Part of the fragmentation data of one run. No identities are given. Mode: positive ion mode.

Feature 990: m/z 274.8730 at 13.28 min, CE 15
Vs over 70%: 133.0769,135.0914,171.0800,201.0507
S 30 to 70%: 137.1113,142.0757,148.1109,156.0203,165.0714,201.1175,210.0724,214.1074,216.1786,228.1244,237.1066,245.1776,257.1168,257.1414

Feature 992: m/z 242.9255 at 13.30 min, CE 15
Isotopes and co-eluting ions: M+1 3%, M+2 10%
Vs over 70%: 124.0875,130.0054,171.1526,204.1579,231.1289,239.9279
S 30 to 70%: 101.8603,106.9389,141.0715,152.0514,165.1478,181.1741,182.1531,197.9162,200.0927,214.1447,224.9743,227.1331

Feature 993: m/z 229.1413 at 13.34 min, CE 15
Vs over 70%: 134.0697,156.0547,189.1130
S 30 to 70%: 105.0576,109.1020,144.0709,148.0877,149.0918,160.0894,175.1054,187.1195,188.1229,189.1070,213.1163,216.1223
M 10 to 30%: 121.1571,172.0893,198.0930

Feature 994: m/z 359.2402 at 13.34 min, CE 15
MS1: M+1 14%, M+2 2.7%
Vs over 70%: 359.2392
W up to 10%: 149.1073,158.9618,175.0995,183.0912,227.0254,231.1115,240.0859,257.0676,302.1391,303.1640,303.1723,326.9606,326.9851,340.3584

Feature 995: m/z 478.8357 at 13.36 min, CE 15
Vs over 70%: 122.9255
M 10 to 30%: 106.9513,124.9228,175.1705,221.1363,417.1544
W up to 10%: 139.9130,159.9661,193.2013,203.1297,208.1058,214.1329,235.1337,276.7940,371.1499,374.4168,424.1293,452.1967

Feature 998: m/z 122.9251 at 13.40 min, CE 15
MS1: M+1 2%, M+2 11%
Vs over 70%: 123.0911
M 10 to 30%: 122.0842

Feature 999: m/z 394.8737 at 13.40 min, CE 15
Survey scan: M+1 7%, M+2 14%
Vs over 70%: 271.1691
S 30 to 70%: 124.0871,128.0488,148.0916,232.1208,271.1641,280.9234,314.7349,322.2585
M 10 to 30%: 107.8630,201.9163,210.9118,211.0127,275.0374,291.1917,332.1058,338.1712,382.1676

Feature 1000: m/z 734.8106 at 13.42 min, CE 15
Vs over 70%: 421.1865,492.8081,611.3443,654.9664
S 30 to 70%: 214.9174,223.9126,257.9247,300.8821,381.8117,419.3340,499.0600,594.1583,608.0984,613.6367,630.3096,687.5555,712.3547,725.9954

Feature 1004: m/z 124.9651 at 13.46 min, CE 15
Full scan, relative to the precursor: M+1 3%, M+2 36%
Vs over 70%: 124.0858

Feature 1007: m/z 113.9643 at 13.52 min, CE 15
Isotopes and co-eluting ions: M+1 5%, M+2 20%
Vs over 70%: 103.0956
S 30 to 70%: 100.9169,107.8594

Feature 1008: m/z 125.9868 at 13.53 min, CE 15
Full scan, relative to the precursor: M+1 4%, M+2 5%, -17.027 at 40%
Vs over 70%: 109.6335
S 30 to 70%: 100.1107,115.8970
M 10 to 30%: 116.6747

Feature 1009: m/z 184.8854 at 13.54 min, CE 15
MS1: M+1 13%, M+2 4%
Vs over 70%: 103.9996,126.0912,166.2112
S 30 to 70%: 105.8639,107.9082,116.0159,125.8909,132.9062,143.9198

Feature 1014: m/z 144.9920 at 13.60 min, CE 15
Vs over 70%: 105.9538,105.9577,123.7361
S 30 to 70%: 115.0562,123.3839

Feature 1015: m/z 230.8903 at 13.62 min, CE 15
Vs over 70%: 132.9030
S 30 to 70%: 118.9216,150.9119,150.9164
M 10 to 30%: 119.1108,134.8950,138.8757,148.9205,152.8996,160.0757,162.8746,178.0043,184.0409,192.1946,206.8236,212.0853,212.9193,216.8309

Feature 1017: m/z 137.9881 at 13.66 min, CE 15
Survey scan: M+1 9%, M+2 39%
Vs over 70%: 100.9592,108.1263,130.9941,131.1739
S 30 to 70%: 103.8679

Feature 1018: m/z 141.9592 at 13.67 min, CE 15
Vs over 70%: 102.0155,103.9579
S 30 to 70%: 102.0575,103.9544,107.8787,116.9701,123.0955

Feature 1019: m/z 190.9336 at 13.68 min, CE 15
Vs over 70%: 109.9566,111.9687
S 30 to 70%: 107.0509,109.9610,110.0725,124.9638,132.9678,147.9147,163.9536,174.8576,187.0284

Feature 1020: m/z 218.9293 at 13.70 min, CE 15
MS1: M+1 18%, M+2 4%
Vs over 70%: 151.8565
M 10 to 30%: 118.9219,136.9307
W up to 10%: 100.9313,118.0552,130.9262,136.9100,138.9601,146.9166,149.8715,151.9065,151.9132,171.0700,204.0836,206.8718,208.9454

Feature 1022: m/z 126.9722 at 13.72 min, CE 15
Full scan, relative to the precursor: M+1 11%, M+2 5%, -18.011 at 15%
Vs over 70%: 101.5679,110.9633,124.7359
S 30 to 70%: 110.8064,113.9633,114.3188,124.8623

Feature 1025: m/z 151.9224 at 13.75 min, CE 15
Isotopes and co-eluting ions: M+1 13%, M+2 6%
Vs over 70%: 113.9649
M 10 to 30%: 110.0093
W up to 10%: 127.0860,131.9501

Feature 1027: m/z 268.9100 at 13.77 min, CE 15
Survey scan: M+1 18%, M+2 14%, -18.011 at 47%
Vs over 70%: 132.9055,143.8149
S 30 to 70%: 121.8490,149.9073,166.9301,166.9372,181.0212,190.9457,209.9412,210.8789,239.2378,239.8962,249.9478,255.8205
M 10 to 30%: 140.8867,183.1740,185.1840,231.7944

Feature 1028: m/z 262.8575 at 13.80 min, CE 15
Vs over 70%: 133.9126
S 30 to 70%: 151.9214
M 10 to 30%: 132.9048,134.9133,149.9072,150.9151,178.9102,202.9083,232.0966
W up to 10%: 131.9161,135.8946,151.9086,151.9278,180.1078,194.8795,204.9274,228.8830,235.8282

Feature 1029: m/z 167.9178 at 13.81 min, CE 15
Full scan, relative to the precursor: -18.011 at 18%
Vs over 70%: 112.9573,166.0625
S 30 to 70%: 110.9582,113.9637,139.0896
M 10 to 30%: 125.9553,129.0642,145.9286

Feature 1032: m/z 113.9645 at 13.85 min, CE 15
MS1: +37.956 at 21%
Vs over 70%: 107.8016
S 30 to 70%: 100.9527,101.2268,106.5783,111.9757

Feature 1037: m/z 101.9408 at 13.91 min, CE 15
Vs over 70%: 100.5835

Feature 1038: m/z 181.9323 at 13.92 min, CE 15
Vs over 70%: 100.9318,113.9639,140.0507
S 30 to 70%: 100.9586,112.0766,136.9998,145.0863,171.8674

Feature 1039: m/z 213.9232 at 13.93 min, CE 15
Vs over 70%: 120.0964
S 30 to 70%: 102.9425,114.9587,119.0031,122.9085,149.9090,157.0622,210.8768
M 10 to 30%: 100.9293,152.9242,184.1124

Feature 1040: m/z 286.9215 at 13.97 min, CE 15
Vs over 70%: 209.8738
M 10 to 30%: 111.8936,129.9020,156.8910,172.8632,190.8759,207.8739,210.8794,212.8707,221.8806,227.8841
W up to 10%: 139.8677,151.0672,166.9334,192.8680,207.8592,229.2229,275.7536

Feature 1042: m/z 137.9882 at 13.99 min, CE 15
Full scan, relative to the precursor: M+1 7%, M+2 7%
Vs over 70%: 110.0726,121.0443
S 30 to 70%: 102.0907,133.9098

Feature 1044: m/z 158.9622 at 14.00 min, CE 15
Vs over 70%: 102.9430,117.9342
S 30 to 70%: 136.0209,142.0487,142.1654

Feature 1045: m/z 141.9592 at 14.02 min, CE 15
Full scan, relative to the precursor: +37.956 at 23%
Vs over 70%: 102.0573

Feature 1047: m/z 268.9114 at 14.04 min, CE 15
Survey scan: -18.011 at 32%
Vs over 70%: 132.9056,232.2870
S 30 to 70%: 113.9044,134.8917,165.9269,166.9347,167.0749,185.8810,187.2305,190.8707,195.8631,208.7675,210.8803,212.1897,214.8218,225.0661,249.3095,265.2901

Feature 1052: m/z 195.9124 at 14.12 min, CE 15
Vs over 70%: 164.1115
S 30 to 70%: 155.0365
M 10 to 30%: 112.8992,113.9618,115.9630,117.9350,125.1487,134.8932,139.0149,153.9118,179.9846,185.8559,192.9893

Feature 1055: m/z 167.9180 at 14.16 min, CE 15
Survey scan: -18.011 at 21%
Vs over 70%: 112.9549,113.9653,130.9639,152.0649,154.1201

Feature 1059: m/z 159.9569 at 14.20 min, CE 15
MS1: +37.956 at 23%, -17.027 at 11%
Vs over 70%: 113.9636,117.0732

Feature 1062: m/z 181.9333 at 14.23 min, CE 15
Vs over 70%: 113.9641,138.9530,154.9739,157.1333,172.9974,177.0730
S 30 to 70%: 105.8813,118.0361,118.0751,125.0536,135.9067,143.9027,150.1233,166.9883,175.1665

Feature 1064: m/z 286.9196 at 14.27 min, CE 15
Vs over 70%: 209.8759
S 30 to 70%: 172.8663,210.8832,227.8845
M 10 to 30%: 128.8742,144.8659,145.8666,148.9179,183.8609,190.8485,192.8712,209.8681,210.2585,211.8693,211.8773,229.8717,245.8956,247.8896

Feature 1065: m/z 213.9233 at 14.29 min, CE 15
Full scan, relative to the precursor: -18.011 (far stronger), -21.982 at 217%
Vs over 70%: 101.9423
S 30 to 70%: 100.9323,101.9371,127.8631,133.9062,135.9090,157.0771,176.9008,206.8214
M 10 to 30%: 144.9630,150.9177

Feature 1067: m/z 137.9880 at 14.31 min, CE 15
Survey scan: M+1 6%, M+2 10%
Vs over 70%: 118.0454,130.9637
S 30 to 70%: 123.9933,129.9252,133.0932

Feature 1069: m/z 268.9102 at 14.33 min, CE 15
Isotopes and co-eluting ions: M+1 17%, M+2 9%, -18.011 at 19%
Vs over 70%: 210.8816
S 30 to 70%: 113.9616,130.9786,132.9039,133.9101,136.9502,141.9197,141.9327,167.9173,170.8557,192.8719,212.9292,219.8568,221.9461,222.8971,223.1160,228.8924,229.8923

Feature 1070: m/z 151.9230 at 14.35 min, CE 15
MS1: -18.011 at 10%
Vs over 70%: 111.9688,113.9605

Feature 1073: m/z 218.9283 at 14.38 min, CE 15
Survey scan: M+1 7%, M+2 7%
Vs over 70%: 132.9050,169.9351,189.8957
S 30 to 70%: 133.9129,205.0876

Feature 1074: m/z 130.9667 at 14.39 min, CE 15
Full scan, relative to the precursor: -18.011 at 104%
Vs over 70%: 116.1289

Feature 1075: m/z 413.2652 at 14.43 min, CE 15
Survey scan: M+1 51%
Vs over 70%: 248.8266,249.8344
S 30 to 70%: 143.8623,172.8668,174.2128,194.1203,233.9755,282.8023,285.8093,287.8665,301.1481,311.8059,311.8311,311.8397,327.8062,334.8556,339.8371,413.2714

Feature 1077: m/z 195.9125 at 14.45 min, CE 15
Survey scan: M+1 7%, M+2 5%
Vs over 70%: 138.0963
S 30 to 70%: 109.9359,113.9600,120.9507,121.0852,122.9514,135.9193,140.8206,152.0625,163.9069,173.0968,185.0542
M 10 to 30%: 134.8940,138.9501,165.8505,183.8228

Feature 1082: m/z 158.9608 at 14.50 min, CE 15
Vs over 70%: 106.4009,107.2825,120.5599,124.8539
S 30 to 70%: 126.3820,147.4333,152.4524

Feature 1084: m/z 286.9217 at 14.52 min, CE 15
Vs over 70%: 209.8727
S 30 to 70%: 227.8849
M 10 to 30%: 166.9315,167.9164,173.9155,199.9283,229.8850
W up to 10%: 128.8736,133.0402,165.9688,172.8612,190.8761,193.8732,210.8769,211.8620,228.8854,246.2312,248.2536

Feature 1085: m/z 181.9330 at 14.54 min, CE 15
Vs over 70%: 149.9068,165.0607,167.9161,171.1041
S 30 to 70%: 113.9603,116.9292,124.0474,166.8777

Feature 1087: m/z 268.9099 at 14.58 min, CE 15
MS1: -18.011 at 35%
Vs over 70%: 140.8740,149.9081,210.8801,237.9729
S 30 to 70%: 113.9713,130.1454,132.9046,185.0565,189.9797,200.9268,206.8720,207.8289,211.1474,226.1464,227.9163,229.8821,247.9418,265.2370

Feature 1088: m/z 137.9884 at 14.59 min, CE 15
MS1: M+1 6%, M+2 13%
Vs over 70%: 100.9313

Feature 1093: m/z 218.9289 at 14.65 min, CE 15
Vs over 70%: 136.9349
S 30 to 70%: 118.9215,138.0278,148.0234,150.9171
M 10 to 30%: 116.9514,132.9053,133.9142,136.9309,177.8818,180.9049

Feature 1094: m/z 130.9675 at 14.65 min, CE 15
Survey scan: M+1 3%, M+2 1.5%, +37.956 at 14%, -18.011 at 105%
Vs over 70%: 106.0683
S 30 to 70%: 126.9616

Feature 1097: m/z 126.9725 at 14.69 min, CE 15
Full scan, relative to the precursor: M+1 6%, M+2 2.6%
Vs over 70%: 100.4851
S 30 to 70%: 106.4711,115.7714
M 10 to 30%: 100.8590,105.9513,111.5927

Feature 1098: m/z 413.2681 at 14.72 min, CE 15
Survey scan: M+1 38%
Vs over 70%: 249.8343,281.8060,293.8256
S 30 to 70%: 171.8606,248.8259,253.8575,266.8344,284.8118,285.8245,293.8348,295.8377,316.8615,319.8936,332.1189,332.8872,337.8287,355.8183,413.2684

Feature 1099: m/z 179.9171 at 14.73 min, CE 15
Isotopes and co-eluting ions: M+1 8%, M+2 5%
Vs over 70%: 111.9503
S 30 to 70%: 167.0722

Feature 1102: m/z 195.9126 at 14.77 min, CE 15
Vs over 70%: 136.9321
S 30 to 70%: 110.0730,115.9700,124.1444,150.9653,151.8287,159.8877
M 10 to 30%: 100.9328,107.0509,136.9281,145.9215,155.1412,161.9189,188.9394

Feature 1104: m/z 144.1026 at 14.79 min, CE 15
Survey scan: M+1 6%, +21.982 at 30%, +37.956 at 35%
Vs over 70%: 144.1025
S 30 to 70%: 144.0990

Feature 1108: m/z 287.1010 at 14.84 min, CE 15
Vs over 70%: 209.8747
S 30 to 70%: 227.8828
M 10 to 30%: 192.8714,210.8758,211.8686
W up to 10%: 128.8986,149.9067,149.9938,167.0867,168.9130,189.8589,193.8691,210.8719,225.9554,229.8885,245.8951,250.7525,272.0283

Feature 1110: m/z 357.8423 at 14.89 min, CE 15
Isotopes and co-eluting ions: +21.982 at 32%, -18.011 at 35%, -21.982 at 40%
Vs over 70%: 262.8218,293.8336,302.7847
S 30 to 70%: 151.9200,207.8351,207.8810,209.8710,235.8735,249.8362,257.8711,298.7868

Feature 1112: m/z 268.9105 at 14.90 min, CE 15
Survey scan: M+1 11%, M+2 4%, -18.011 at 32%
Vs over 70%: 150.9171,167.9176,210.8842
S 30 to 70%: 132.9011,148.9251,157.9811,159.0763,166.9360,174.1884,178.9103,199.2023,202.7980,231.0765,264.7989
M 10 to 30%: 104.9659,118.9233,151.8987,184.1095

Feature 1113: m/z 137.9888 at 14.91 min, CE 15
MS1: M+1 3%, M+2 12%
Vs over 70%: 100.9311,108.0834
S 30 to 70%: 122.0598

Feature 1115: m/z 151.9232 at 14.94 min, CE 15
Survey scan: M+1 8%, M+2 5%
Vs over 70%: 100.4805
S 30 to 70%: 113.9665

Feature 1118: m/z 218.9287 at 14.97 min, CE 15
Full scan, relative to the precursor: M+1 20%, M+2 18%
Vs over 70%: 111.8924,118.9235,159.9590,169.1578,176.9946
S 30 to 70%: 115.8559,128.0618,131.0880,152.8954

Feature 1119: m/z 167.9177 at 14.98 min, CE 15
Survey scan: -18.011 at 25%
Vs over 70%: 152.0650
S 30 to 70%: 128.0700

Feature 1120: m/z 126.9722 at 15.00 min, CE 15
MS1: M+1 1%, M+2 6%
Vs over 70%: 127.0566

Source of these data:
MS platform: Waters SYNAPT G2-S
